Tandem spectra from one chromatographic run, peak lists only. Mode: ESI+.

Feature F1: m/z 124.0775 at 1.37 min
51.0220,100
51.9398,35
52.0296,24
53.0390,4
54.0361,67
55.9342,90
57.9350,43
67.9225,31
80.0499,69

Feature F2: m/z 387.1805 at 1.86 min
65.0308,4
77.0303,60
78.0335,6
79.0457,43
91.0439,6
103.0424,24
105.0581,100
106.0601,12

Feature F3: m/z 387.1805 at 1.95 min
51.0173,4
77.0301,62
79.0451,44
91.0445,7
103.0419,18
105.0581,100
106.0604,5

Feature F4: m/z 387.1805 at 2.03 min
51.0158,5
65.0329,3
77.0303,42
79.0451,41
80.0491,6
91.0434,9
92.0505,4
103.0416,26
104.0462,9
105.0578,100
106.0615,20

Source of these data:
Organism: Antarctic bacteria
Acquired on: Agilent QTOF
Medium: M2
Study: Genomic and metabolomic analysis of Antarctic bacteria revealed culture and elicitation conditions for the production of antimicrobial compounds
